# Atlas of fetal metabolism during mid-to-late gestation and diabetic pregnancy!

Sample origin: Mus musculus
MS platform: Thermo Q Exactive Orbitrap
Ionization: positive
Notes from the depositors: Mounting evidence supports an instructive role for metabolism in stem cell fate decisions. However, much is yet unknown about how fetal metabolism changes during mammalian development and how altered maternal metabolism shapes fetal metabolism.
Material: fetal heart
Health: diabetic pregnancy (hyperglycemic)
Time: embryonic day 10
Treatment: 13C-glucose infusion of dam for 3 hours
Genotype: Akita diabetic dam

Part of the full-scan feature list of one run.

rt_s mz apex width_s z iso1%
651 223.9450 1.5e4 21 - -
651 157.0358 1.2e4 17 - -
651 262.8973 1.2e4 21 - -
651 239.9230 1.1e4 14 - -
651 547.9719 1.0e4 28 - -
651 297.9069 7.5e3 17 - -
651 111.0921 5.1e3 28 - -
651 188.0921 5.1e3 25 - -
655 157.1701 1.5e4 59 - -
655 356.0754 1.4e4 18 - -
655 180.8947 1.2e4 25 - -
655 230.1976 1.1e4 31 - -
655 213.1219 6.6e3 35 - -
659 606.0847 1.8e4 18 1 51
659 174.1603 8.2e3 35 - -
662 344.1850 2.4e4 21 - -
662 221.0172 1.0e4 276 - -
662 177.9576 6.3e3 57 - -
662 198.9057 5.9e3 53 - -
662 146.1289 4.7e3 21 - -
662 183.9749 4.5e3 53 - -
665 155.0792 8.0e4 21 - -
665 164.9302 4.4e4 60 - -
665 218.9843 3.9e4 71 - -
665 133.1144 2.9e4 21 - -
665 163.1079 2.4e4 25 - -
665 177.0612 2.3e4 25 - -
665 201.9729 2.3e4 67 - -
665 134.0945 1.9e4 21 - -
665 195.0593 1.5e4 25 - -
665 133.0819 1.4e4 14 - -
665 196.0934 1.1e4 21 - -
665 253.0972 9.4e3 18 - -
665 177.0868 9.3e3 28 - -
665 243.1579 8.7e3 21 - -
665 275.0376 7.8e3 14 - -
665 280.9840 7.3e3 94 - -
665 300.9837 6.7e3 60 - -
665 116.0848 6.4e3 14 - -
665 341.0032 5.4e3 14 - -
665 176.9238 5.3e3 39 - -
665 104.0828 4.4e3 46 - -
665 150.0268 4.3e3 28 - -
665 169.0860 4.2e3 43 - -
669 142.9483 1.1e5 67 - -
669 220.9253 2.8e4 60 - -
669 483.9920 1.6e4 28 - -
669 242.9994 1.6e4 64 - -
669 133.1030 1.5e4 21 - -
669 239.9325 1.5e4 60 - -
669 262.9070 1.1e4 46 - -
669 212.0335 9.2e3 64 - -
669 186.9120 8.3e3 49 - -
669 300.8913 7.0e3 35 - -
669 238.8987 5.9e3 49 - -
669 272.2585 4.3e3 25 - -
669 316.9611 4.0e3 21 - -
672 189.1348 1.7e5 25 1 8
672 196.1182 1.4e5 32 1 8
672 203.0068 5.2e4 71 - -
672 306.0932 4.7e4 18 - -
672 217.9503 3.6e4 67 - -
672 328.0751 2.2e4 18 - -
672 223.9546 2.1e4 60 - -
672 158.9222 1.6e4 78 - -
672 222.9209 1.2e4 57 - -
672 354.0359 1.2e4 42 - -
672 180.9042 1.0e4 57 - -
672 244.0336 8.9e3 60 - -
672 273.9600 7.4e3 56 - -
672 297.9164 6.7e3 39 - -
672 128.0821 6.2e3 57 - -
672 78.9564 4.9e3 50 - -
672 236.8988 4.8e3 32 - -
672 83.0611 4.3e3 21 - -
672 206.1394 4.2e3 14 - -
676 260.0107 1.1e4 74 - -
676 205.0045 7.9e3 60 - -
676 166.9751 6.4e3 53 - -
676 351.9372 5.9e3 57 - -
676 184.9203 5.2e3 46 - -
676 215.0766 5.0e3 50 - -
676 206.0555 4.3e3 35 - -
679 162.9292 2.6e4 71 - -
679 424.1020 2.3e4 18 - -
679 372.2161 1.1e4 18 - -
679 240.9250 1.1e4 50 - -
679 205.0928 9.6e3 21 - -
679 212.0755 7.2e3 21 - -
679 116.0023 6.0e3 64 - -
679 216.1709 5.5e3 28 - -
679 124.0042 4.9e3 49 - -
679 268.8936 4.7e3 32 - -
679 284.9881 4.6e3 50 - -
679 356.0059 4.3e3 21 - -
679 296.0514 4.3e3 21 - -
683 466.1128 4.2e4 18 1 31
683 120.9726 2.8e4 64 1 15
683 183.1105 2.4e4 21 - -
683 186.9443 2.3e4 60 - -
683 469.1228 2.0e4 18 - -
683 306.0754 1.9e4 18 - -
683 168.9462 1.7e4 60 - -
683 488.0952 1.2e4 18 - -
683 339.2644 8.0e3 60 - -
683 242.9069 6.6e3 46 - -
683 162.1258 6.2e3 14 - -
683 240.9982 6.1e3 60 - -
683 285.2001 5.6e3 67 - -
683 313.0004 5.4e3 46 - -
683 216.1961 4.4e3 39 - -
683 202.0688 4.3e3 46 - -
683 143.0109 4.1e3 32 - -
683 225.0206 4.0e3 28 - -
687 137.0711 1.3e5 25 1 7
687 144.9276 2.7e4 71 - -
687 203.9560 2.2e4 64 - -
687 202.9219 2.0e4 64 - -
687 290.0347 1.3e4 67 - -
687 304.9369 6.8e3 60 - -
687 195.9744 6.3e3 56 - -
687 324.8987 5.8e3 53 - -
687 327.3370 4.6e3 39 - -
687 137.9805 4.4e3 43 - -
687 223.9866 4.1e3 39 - -
687 174.1490 3.8e3 25 - -
687 370.9819 3.7e3 43 - -
690 212.1269 3.3e4 18 - -
690 209.0692 1.3e4 70 - -
690 239.9643 8.9e3 64 - -
690 203.1506 8.0e3 25 - -
690 375.9382 6.9e3 60 - -
690 380.8942 6.2e3 64 - -
690 75.0560 6.1e3 21 - -
690 226.9365 6.0e3 53 - -
690 218.8956 4.9e3 60 - -
690 193.0020 3.9e3 32 - -
694 200.1284 4.8e3 36 - -
694 214.1803 3.8e3 35 - -
697 598.0682 1.8e5 18 1 31
697 603.0246 6.0e4 18 1 29
697 405.0093 4.9e4 18 1 14
697 251.1602 4.6e4 28 1 25
697 604.0883 4.1e4 18 1 21
697 601.0781 3.5e4 18 1 42
697 625.0070 1.9e4 18 - -
697 609.0449 1.5e4 18 - -
697 257.1800 1.4e4 32 - -
697 606.0345 1.3e4 18 - -
697 603.0845 1.2e4 18 - -
697 581.0415 1.0e4 18 - -
697 618.9897 8.0e3 14 - -
701 422.0359 2.0e4 22 - -
701 255.0977 1.6e4 35 - -
701 254.1697 6.3e3 14 - -
701 100.0249 5.5e3 91 - -
708 212.0195 2.2e4 25 - -
708 234.0008 8.2e3 14 - -
708 250.9943 5.8e3 56 - -
708 246.9222 5.7e3 53 - -
708 303.9577 5.1e3 18 - -
708 266.9148 4.3e3 29 - -
708 220.1778 4.3e3 46 - -
708 272.2586 4.2e3 21 - -
712 212.0142 2.8e4 69 - -
712 523.9982 9.9e3 35 - -
712 274.9939 5.6e3 56 - -
712 320.9273 4.4e3 46 - -
715 246.1813 1.8e5 28 1 12
715 130.0865 1.7e5 11 - -
715 325.1605 8.1e4 24 1 13
715 347.1424 1.6e4 28 - -
715 487.2133 1.2e4 24 - -
715 346.9819 5.9e3 60 - -
715 405.1995 5.4e3 81 - -
719 141.1388 5.9e3 105 - -
719 434.0387 5.0e3 133 - -
722 74.0972 1.3e5 200 - -
722 147.0665 7.9e4 21 - -
722 147.1060 7.9e4 14 - -
722 84.0814 4.7e4 14 - -
722 353.1472 2.4e4 21 - -
722 225.0525 2.3e4 31 - -
722 289.0535 2.2e4 27 - -
722 244.0969 1.1e4 27 - -
722 212.1118 1.1e4 93 - -
722 324.0632 9.3e3 27 - -
722 311.0355 9.0e3 24 - -
722 279.1016 9.0e3 415 - -
722 82.0144 7.3e3 262 - -
722 259.1489 7.1e3 84 - -
722 150.0269 6.3e3 93 - -
722 204.1347 6.2e3 14 - -
722 170.0928 6.1e3 42 - -
722 286.2015 6.0e3 25 - -
722 142.1228 5.9e3 337 - -
722 159.1493 5.3e3 48 - -
722 331.0023 5.1e3 86 - -
722 264.1595 4.3e3 49 - -
726 293.2183 1.4e5 17 1 17
726 191.1028 7.7e4 24 - -
726 226.0864 7.2e4 24 - -
726 251.1352 7.1e4 27 1 15
726 267.1129 7.1e4 27 1 12
726 209.0750 6.9e4 34 1 11
726 315.2003 6.0e4 17 - -
726 210.1089 6.0e4 24 - -
726 315.1877 5.7e4 17 1 22
726 212.1297 5.3e4 42 - -
726 185.0688 4.8e4 21 - -
726 331.1651 4.1e4 17 - -
726 266.0788 4.1e4 27 - -
726 173.1094 3.6e4 27 - -
726 337.1820 3.4e4 17 - -
726 369.0563 3.3e4 27 - -
726 129.1025 3.3e4 24 - -
726 213.0944 3.3e4 61 - -
726 267.0716 2.7e4 24 - -
726 337.1701 2.6e4 17 - -
726 174.1239 2.4e4 24 - -
726 320.2181 2.3e4 24 - -
726 249.0673 2.3e4 31 - -
726 359.1644 2.3e4 21 - -
726 267.0591 2.2e4 31 - -
726 363.0466 1.7e4 27 - -
726 413.1646 1.7e4 17 - -
726 347.0742 1.7e4 27 - -
726 207.0921 1.6e4 27 - -
726 469.0163 1.4e4 24 - -
726 225.0904 1.4e4 24 - -
726 289.0412 1.2e4 31 - -
726 317.2183 1.2e4 17 - -
726 212.0753 1.1e4 35 - -
726 340.1901 1.1e4 17 - -
726 285.0695 1.1e4 24 - -
726 427.0407 1.1e4 20 - -
726 351.0459 9.8e3 24 - -
726 377.1620 9.7e3 14 - -
726 402.1646 9.3e3 21 - -
726 217.1798 8.9e3 209 - -
726 283.0366 8.8e3 27 - -
726 172.1129 8.3e3 17 - -
726 160.1082 7.9e3 111 - -
726 128.0709 7.5e3 64 - -
726 551.0073 7.5e3 24 - -
726 449.0225 7.3e3 20 - -
726 262.2379 7.3e3 378 - -
726 284.0769 7.2e3 24 - -
726 167.1545 7.1e3 108 - -
726 113.0602 7.0e3 118 - -
726 291.0789 7.0e3 20 - -
726 242.1581 6.8e3 63 - -
726 307.0515 6.6e3 17 - -
726 416.0282 6.4e3 31 - -
726 156.1386 6.4e3 100 - -
726 139.1119 6.1e3 115 - -
726 215.1028 5.7e3 192 - -
726 370.2335 5.7e3 158 - -
726 129.0661 5.6e3 44 - -
726 200.1646 5.5e3 300 - -
726 118.1005 5.3e3 200 - -
726 91.0543 5.1e3 52 - -
726 100.0398 4.9e3 167 - -
726 124.0439 4.8e3 27 - -
726 103.0871 4.5e3 49 - -
726 268.1906 4.3e3 24 - -
729 147.0929 1.2e5 24 - -
729 147.1079 9.8e4 13 - -
729 147.1305 7.2e4 14 - -
729 147.1610 6.7e4 24 - -
729 212.0626 5.5e4 34 - -
729 147.1366 4.4e4 14 - -
729 315.1584 3.5e4 31 - -
729 231.0694 3.0e4 31 - -
729 147.0875 2.8e4 27 - -
729 207.0510 2.2e4 24 - -
729 212.1357 2.0e4 20 - -
729 228.1192 1.3e4 17 - -
729 447.0340 1.3e4 24 - -
729 273.0684 1.2e4 27 - -
729 325.1434 1.1e4 431 - -
729 399.1446 1.0e4 24 - -
729 385.0294 8.8e3 13 - -
729 229.0741 8.5e3 17 - -
729 279.0933 7.8e3 75 - -
729 250.1013 7.8e3 17 - -
729 112.0761 7.7e3 31 - -
729 380.1703 7.4e3 27 - -
729 382.2005 7.3e3 13 - -
729 185.1539 4.9e3 66 - -
729 330.2024 4.8e3 68 - -
732 212.0589 4.0e4 38 - -
732 212.1266 3.7e4 14 - -
732 195.0917 9.2e3 27 - -
732 291.0240 8.6e3 27 - -
732 431.0126 8.5e3 14 - -
732 317.0754 8.2e3 14 - -
732 421.3221 7.5e3 173 - -
732 173.0811 7.2e3 300 - -
732 213.1236 6.6e3 66 - -
732 111.0921 6.0e3 76 - -
732 113.0714 5.3e3 210 - -
732 118.0503 4.4e3 34 - -
736 138.0663 4.5e3 38 - -
739 212.1361 1.2e4 91 - -
742 187.0966 6.8e3 208 - -
742 153.0911 5.6e3 195 - -
742 220.1777 5.5e3 109 - -
742 286.2012 4.8e3 126 - -
746 175.1095 4.7e4 34 - -
746 130.0501 8.6e3 215 - -
746 272.2585 5.0e3 84 - -
746 226.1594 4.6e3 37 - -
749 322.0770 1.9e5 17 1 13
749 344.0588 6.1e4 20 1 17
749 366.0406 8.1e3 17 - -
749 462.1463 7.0e3 185 - -
749 238.0918 6.2e3 76 - -
749 161.0923 5.8e3 20 - -
749 216.1234 5.8e3 198 - -
749 169.0861 5.4e3 195 - -
749 205.0045 5.0e3 84 - -
749 177.0859 5.0e3 191 - -
749 215.1577 4.9e3 27 - -
749 165.1023 4.3e3 17 - -
752 175.1452 9.9e4 24 - -
752 175.0946 8.8e4 24 - -
752 175.1818 8.8e4 14 - -
752 175.0579 8.5e4 27 - -
752 238.1149 3.8e4 24 - -
752 175.0870 3.5e4 14 - -
752 386.2068 3.3e4 24 - -
752 212.1785 3.0e4 20 - -
752 70.0652 2.1e4 17 - -
752 165.0676 2.0e4 276 - -
752 175.1039 1.8e4 20 - -
752 130.0977 1.8e4 38 - -
752 201.1161 1.3e4 20 - -
752 295.0779 1.2e4 24 - -
752 179.0908 1.0e4 24 - -
752 295.9729 9.3e3 140 - -
752 157.1086 7.4e3 13 - -
752 198.1492 6.8e3 300 - -
752 167.1068 6.1e3 192 - -
752 226.1800 5.6e3 181 - -
752 324.8986 5.6e3 87 - -
752 296.2584 5.3e3 30 - -
752 187.1079 4.8e3 161 - -
752 210.1857 4.7e3 62 - -
752 141.0660 4.3e3 27 - -
756 197.1011 1.9e5 24 1 7
756 176.1166 1.9e5 27 1 6
756 164.0670 1.7e5 341 1 6
756 123.0406 1.0e5 348 1 14
756 158.0926 6.5e4 27 - -
756 219.0830 5.0e4 24 - -
756 219.1088 3.5e4 24 - -
756 254.0924 2.4e4 24 - -
756 237.0811 1.8e4 24 - -
756 244.9329 1.7e4 116 - -
756 313.9833 1.7e4 126 - -
756 212.0537 1.6e4 52 - -
756 180.1595 1.4e4 306 - -
756 213.0749 1.4e4 20 - -
756 253.0964 9.8e3 24 - -
756 183.0981 8.4e3 279 - -
756 135.0806 7.2e3 212 - -
756 185.1173 7.2e3 375 - -
756 89.0716 6.8e3 205 - -
756 216.1598 6.8e3 348 - -
756 302.9168 6.7e3 167 - -
756 280.9351 6.6e3 94 - -
756 320.9275 6.4e3 48 - -
756 392.9602 6.2e3 80 - -
756 262.9436 6.1e3 105 - -
756 172.1697 6.1e3 205 - -
756 295.1191 5.6e3 13 - -
756 226.0977 5.2e3 111 - -
756 225.1960 5.2e3 88 - -
756 315.1495 4.9e3 20 - -
756 187.1443 4.9e3 59 - -
756 116.1074 4.3e3 87 - -
756 353.2068 4.2e3 75 - -
759 175.1130 8.3e4 20 - -
759 180.0445 4.7e4 283 - -
759 175.1073 2.0e4 30 - -
759 175.0989 1.4e4 30 - -
759 276.0743 9.6e3 20 - -
759 157.1225 8.9e3 389 - -
759 146.1177 7.7e3 348 - -
759 300.9285 6.7e3 109 - -
759 200.1283 6.6e3 208 - -
759 422.9125 6.2e3 42 - -
759 299.2581 6.2e3 164 - -
759 380.8944 5.5e3 81 - -
759 189.1487 5.2e3 76 - -
759 221.0742 4.9e3 129 - -
763 175.1423 5.4e4 27 - -
763 175.1790 3.1e4 23 - -
763 212.1257 2.3e4 23 - -
